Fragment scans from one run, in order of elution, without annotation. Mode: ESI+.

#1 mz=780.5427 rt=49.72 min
184.0981 100
762.5586 18
721.5587 9
562.2604 5
724.3768 5
476.5050 5
534.4508 5
510.6075 4
222.0457 4

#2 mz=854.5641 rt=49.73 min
184.0137 100
854.5643 83
836.5511 53
837.7107 52
753.6895 47
633.5902 41
221.9145 40
792.4065 21
795.6266 19
588.3643 19
634.4485 19
750.6648 17
769.4789 13
414.3112 11
585.2408 11
649.4089 10
665.8032 8
796.3281 8
279.2397 8
655.5414 7
733.2997 7
624.2896 7
700.4733 6
520.7941 6
602.3845 5
617.3868 5
619.3732 4

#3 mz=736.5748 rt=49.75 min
482.5052 100
184.0488 36
556.6931 31
483.5310 24
717.6841 9
512.5256 7
464.3642 7
574.7742 6
378.3248 6
262.1815 6
631.8845 6
678.6292 5
719.6075 4
327.1744 4

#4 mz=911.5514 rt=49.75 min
341.3005 100
367.2584 85
184.0706 73
283.0151 63
311.2325 59
651.5219 51
911.5537 43
293.2220 27
269.2230 20
284.0179 17
385.2671 13
395.3120 11
283.2386 9
669.5323 8
327.2292 8
211.1441 8
285.0202 7
185.1302 6
749.5067 6
629.5383 6
199.1458 6
197.1277 6
227.1765 6
169.0995 5
157.0990 5
225.1612 5
213.1597 5
109.0992 5

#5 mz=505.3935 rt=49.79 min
487.4631 100
496.3376 43
393.2349 38
445.3062 37
447.0736 36
428.4070 35
364.3866 35
488.3286 32
408.3395 32
283.1558 25
499.0013 23
271.0549 21
222.1838 20
350.9920 17
320.2783 15
477.7823 15
404.4951 15
311.2106 12
174.8155 12
333.2332 10
416.4180 9
282.0490 8
204.2603 8
245.2956 7
171.1102 6
427.2823 5

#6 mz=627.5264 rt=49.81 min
339.2843 100
95.0843 78
121.0995 56
93.0687 55
109.0997 50
627.5249 48
135.1148 47
107.0840 44
341.3003 34
97.0998 27
119.0837 22
123.1151 22
91.0531 22
105.0684 18
205.1918 17
149.1305 17
133.0992 15
265.2491 15
111.1154 15
131.0838 14
271.2377 12
145.0990 11
97.0635 11
159.1144 11
137.1303 11
163.1449 11
173.1299 11
247.2388 10

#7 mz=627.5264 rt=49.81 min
339.2374 100
341.2660 38
345.3291 13
340.1385 6
271.2499 4

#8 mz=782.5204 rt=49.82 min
184.0706 100
102.0537 14
185.0743 10
583.4995 9
219.1708 6
509.4630 5

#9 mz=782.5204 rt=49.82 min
583.6526 100
723.7098 66
184.0540 65
681.5870 59
764.6899 35
495.4905 30
565.3304 23
767.7247 23
498.4826 20
632.5905 18
260.2090 18
700.3651 17
663.6022 14
185.0713 13
509.6071 12
753.3812 12
208.0432 10
651.0908 9
346.2840 8
765.3467 8
214.2320 7
739.5033 7
601.4511 6
285.2683 5
718.2822 5

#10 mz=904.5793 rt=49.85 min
886.9296 100
885.9271 82
845.6989 79
844.3729 63
761.7758 49
635.5228 40
887.9760 40
647.5193 38
848.7052 38
623.6155 37
814.7764 35
869.6279 35
603.4844 34
649.7042 33
300.9780 31
847.1316 31
870.5983 31
874.4636 30
336.1517 29
462.6978 29
895.5599 29
525.4788 28
663.7920 26
862.6151 26
577.7109 25
583.5225 24
721.7720 24
644.7007 23

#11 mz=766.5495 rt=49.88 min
625.6479 100
184.0032 57
749.4851 46
707.5425 40
748.6531 35
577.6777 27
750.2108 11
706.5148 10
341.2589 10
668.6057 8
463.2294 8
375.3878 7
708.5939 7
607.4967 7
403.4064 7
476.3605 7
608.5287 7
635.6105 5
267.2310 5
636.6371 5
667.3906 5
630.6173 5
626.6442 5
559.4634 5
624.5662 4
690.1102 4
291.2909 4
679.5914 4

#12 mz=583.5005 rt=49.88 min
279.2643 100
583.4984 46
95.0844 40
121.0995 35
219.1711 28
135.1149 25
109.0998 23
93.0687 21
97.0637 21
107.0841 20
97.0999 17
119.0841 15
91.0530 14
105.0685 12
285.2173 12
133.0994 11
123.1152 11
131.0838 10
565.4880 9
203.1763 8
491.4543 8
117.0682 8
147.1150 8
509.4605 7
149.1299 7
161.1300 6
267.2085 6
111.1153 5

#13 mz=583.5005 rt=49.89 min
565.4991 100
491.5145 58
509.5424 58
269.2929 32
285.3334 31
277.2441 20
287.3002 19
527.4534 18
566.5684 17
381.4660 15
525.2901 14
425.3004 12
171.0702 12
201.1288 12
547.6849 11
291.2009 11
203.2071 11
241.1606 10
305.3110 10
261.2892 9
267.2690 9
157.0940 9
481.5823 9
193.2307 9
135.1525 9
379.2748 8
297.2364 8
507.4835 8

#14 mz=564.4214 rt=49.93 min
120.9938 100
102.9835 28
193.0135 12

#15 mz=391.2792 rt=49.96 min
265.0276 100
195.2483 58
331.2652 55
277.1445 54
251.1906 53
349.2961 51
270.0734 49
205.1995 44
317.2689 31
305.1117 30
179.1004 27
285.0374 26
320.1747 23
207.0471 18
294.3153 12

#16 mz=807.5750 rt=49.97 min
184.0704 100
185.0741 12
222.0098 8
589.3343 4

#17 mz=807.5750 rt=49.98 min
807.5773 100
184.0731 49
789.6761 37
589.4537 35
588.5797 34
748.6273 31
706.5331 30
371.2086 20
425.3407 14
370.0526 13
666.6010 12
765.7206 12
705.8313 12
747.7404 11
222.0840 10
624.5601 10
231.1019 10
709.5284 9
587.4406 8
465.2033 7
685.5184 7
586.6046 7
590.1500 7
764.5155 7
713.5353 6
525.3394 6
726.6418 6
185.1623 6

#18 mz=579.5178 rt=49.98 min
95.0844 100
579.5177 75
109.0998 69
97.1000 41
96.0877 30
123.1153 29
121.0995 28
135.1150 24
110.1031 23
266.2524 20
111.1154 18
265.2492 15
124.1185 14
98.1033 14
149.1303 14
239.2338 12
240.2368 12
136.1184 11
137.1306 11
122.1029 10
93.0687 9
107.0842 8
151.1459 8
248.2422 8
247.2386 8
150.1338 8
163.1459 7
165.1614 7

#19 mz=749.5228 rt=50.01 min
577.5932 100
184.0302 71
732.7395 44
731.5607 16
578.5350 14
392.2209 13
512.2437 13
474.3541 10
378.3731 10
443.3016 10
339.3441 9
444.8827 8
608.6691 8
490.5398 8
372.4374 7
478.3697 7
382.2755 7
645.0936 7
692.6224 7
707.6376 7
562.5054 7
730.6294 6
359.3505 6
718.5020 6
494.4048 6
651.5476 6
387.1714 6
365.1843 5

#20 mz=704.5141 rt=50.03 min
183.9598 100
185.1291 33
291.1584 16
688.6460 14
605.7593 13
455.4546 12
477.5436 10
564.5325 10
534.4281 8
619.5706 7
348.9500 7
588.6080 6

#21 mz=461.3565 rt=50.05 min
289.0670 100
303.1575 93
155.1550 55
141.1318 48
307.2848 29
321.2923 11
443.3689 10
148.9935 8
302.3067 5
433.3225 5
452.9626 5
401.6560 4
439.9335 4
275.0916 4

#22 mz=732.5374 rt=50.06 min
184.0539 100
185.0443 38
340.2689 19
186.0410 9
482.4582 7
553.3984 6
715.3442 6
494.2228 6
339.1884 5
675.3793 4
587.7394 4

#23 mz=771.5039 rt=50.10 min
577.5840 100
195.0478 86
599.6094 74
533.5211 11
600.3069 10
553.4841 8
617.7234 5
334.0497 4

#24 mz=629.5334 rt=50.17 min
342.3037 100
95.0844 93
629.5345 84
343.3065 57
109.0998 51
341.3007 48
91.0531 45
119.0840 38
133.0994 35
93.0688 32
105.0685 31
121.0996 31
97.0999 29
96.0877 25
123.1152 22
135.1148 19
107.0843 19
204.1795 18
203.1764 17
131.0838 17
120.0872 16
117.0685 14
147.1146 13
92.0565 13
134.1026 13
110.1030 12
106.0719 11
137.1305 11

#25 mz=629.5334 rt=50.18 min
342.2836 100
343.2876 63
341.2764 52
270.2621 7

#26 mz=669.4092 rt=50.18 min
499.2327 100
500.2354 24
250.2497 20
555.2951 18
251.2531 17
283.2606 11
443.1690 10
264.2633 8
311.2877 7
181.0218 6
556.2932 5
170.1146 5
369.1787 5
265.2666 5
184.0695 5

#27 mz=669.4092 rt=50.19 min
613.3743 100
489.6658 75
506.4678 32
651.6028 31
660.3100 27
507.7748 24
557.2293 23
455.4274 21
505.3377 16
261.7876 15
519.3384 13
577.8378 13
385.1872 12
517.3898 10
251.2472 10
311.3546 9
265.2761 8
369.2289 8
290.3075 8
645.9935 7
610.5320 6
270.0480 6
650.5090 6
264.2919 4
623.7177 4
274.1104 4

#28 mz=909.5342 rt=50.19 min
283.0148 100
649.5074 15
341.3004 10
627.5251 10
265.0045 4

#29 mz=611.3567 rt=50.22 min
499.2325 100
555.2938 22
443.1711 12

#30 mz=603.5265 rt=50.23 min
603.5256 100
95.0843 64
109.0998 44
121.0995 36
135.1149 30
265.2488 28
97.0999 24
123.1152 19
149.1303 16
111.1153 14
247.2383 12
107.0842 12
93.0687 11
137.1306 10
163.1461 6
151.1460 6
165.1611 6
153.1254 4
239.2327 4
111.0790 3
177.1610 3
191.1768 3
133.0991 3
291.2643 3
99.0790 3
125.0942 3
161.1300 3

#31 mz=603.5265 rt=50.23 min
265.2844 100
529.5892 28
321.2492 25
347.3542 19
247.1591 18
291.3112 15
135.0842 10
319.2358 9
313.3431 7
263.2463 7
303.2968 6
530.6550 6
239.2501 6
209.1980 6
164.9494 5
177.1934 5
149.1288 5
151.1515 4

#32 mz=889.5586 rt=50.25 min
629.6837 100
628.6332 34
627.6501 20
871.8264 7
343.3767 4

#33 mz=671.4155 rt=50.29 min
613.4554 100
612.4869 96
653.6102 36
611.8435 27
375.2542 22
370.4219 17
652.7877 17
654.5687 12
308.2383 12
509.5061 12
573.4670 9
628.6294 8
609.3207 8
488.5620 8
352.3616 8
293.0808 8
636.3965 8
615.5093 8
389.3873 7
616.8826 7
496.4538 7
577.5153 6
626.4709 6
365.3882 6
443.4248 6
483.4554 6
404.2166 6
610.3873 6

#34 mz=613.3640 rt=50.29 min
501.2386 100
500.2357 48
557.3002 27
445.1773 10
444.1742 8
556.2983 6
499.2332 6

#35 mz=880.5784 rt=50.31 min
662.2904 100
652.7223 72
686.6206 51
621.5706 44
570.4500 37
563.6249 33
862.6158 22
322.0339 19

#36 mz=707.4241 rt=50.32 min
184.0704 100
97.0748 40
185.0742 18
124.9979 7
186.0745 5

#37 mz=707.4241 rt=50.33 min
184.0556 100
689.5924 29
185.0459 21
690.7222 16
649.4323 9
185.9833 8
535.4919 6
609.5651 6
621.5011 5

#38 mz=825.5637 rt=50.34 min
728.3943 100
769.5502 87
765.5978 80
516.6263 76
388.9587 66
541.3760 62
591.7120 61
738.1301 49
752.4050 43
575.6044 38
461.2021 35
807.5519 32
629.4766 18

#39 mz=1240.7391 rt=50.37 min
949.4895 100
627.6879 73
892.7236 42
1223.0645 37
975.0475 25
542.4667 20
689.5459 19
713.6494 10
621.2314 9
1146.6089 7
925.5193 7
1161.0405 6
1182.7777 5
1180.8198 5
558.4166 4

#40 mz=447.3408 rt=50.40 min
289.0102 100
431.0118 48
429.3300 28
141.1040 27
307.1754 27
85.0816 26
148.9092 14
195.1292 10
251.2704 8
290.1433 7
405.4497 6
265.0798 6

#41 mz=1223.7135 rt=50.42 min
612.4554 100
611.3908 47
500.2729 43
613.4435 41
499.3219 36
555.3948 22
556.3540 22
1020.7822 13
557.5594 9
501.4133 8
858.7269 8
597.4214 7
534.6197 6
1139.1361 6
1205.5317 4
893.5670 4

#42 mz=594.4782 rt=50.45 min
104.1057 100
594.4771 25
184.0706 23
124.9981 5

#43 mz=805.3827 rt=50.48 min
184.0705 100
195.0331 90
116.9664 35
185.0742 11

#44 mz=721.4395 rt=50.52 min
184.0319 100
536.6066 46
185.0797 17
703.6643 9
186.0359 5
704.5625 5
580.6289 5

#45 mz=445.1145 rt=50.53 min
389.1154 100
388.1127 90
359.0235 60
341.0133 46
149.0428 28
387.1090 11
167.0531 7
312.0838 7
324.9825 6
225.0396 4

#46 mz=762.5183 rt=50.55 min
577.5310 100
184.0078 37
508.3866 23
744.7028 8
621.6033 6

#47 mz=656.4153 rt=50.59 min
611.4075 100
638.5800 40
612.4793 16
368.0886 11
610.3869 9
371.3177 9
629.4874 9
369.3173 7
197.0522 5
462.4460 5
215.1164 5
510.6945 4
595.2526 4

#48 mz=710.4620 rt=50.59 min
499.2327 100
100.1108 92
555.2939 84
611.3558 25
184.0706 19
443.1709 4

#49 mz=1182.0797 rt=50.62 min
1165.0889 100
601.2248 61
701.0829 53
673.1907 17
1163.7969 17
1139.2415 13
573.0749 6

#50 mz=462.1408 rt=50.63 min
360.0233 100
342.0134 73
149.0426 36
430.0822 36
359.0231 34
341.0124 25
225.0394 8
150.0417 5
253.0552 4
126.0145 4
142.0743 4

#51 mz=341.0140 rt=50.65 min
324.9918 100
326.0399 16

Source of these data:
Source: Homo sapiens
Acquired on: LTQ Orbitrap Velos
Strain: Calu-3
Time: 0 h
Method: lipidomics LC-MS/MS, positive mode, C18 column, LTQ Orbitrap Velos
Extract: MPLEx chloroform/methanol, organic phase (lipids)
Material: cultured lung cells, lipid extract
Treatment: pandemic H1N1 influenza virus (Cal04)
Dataset: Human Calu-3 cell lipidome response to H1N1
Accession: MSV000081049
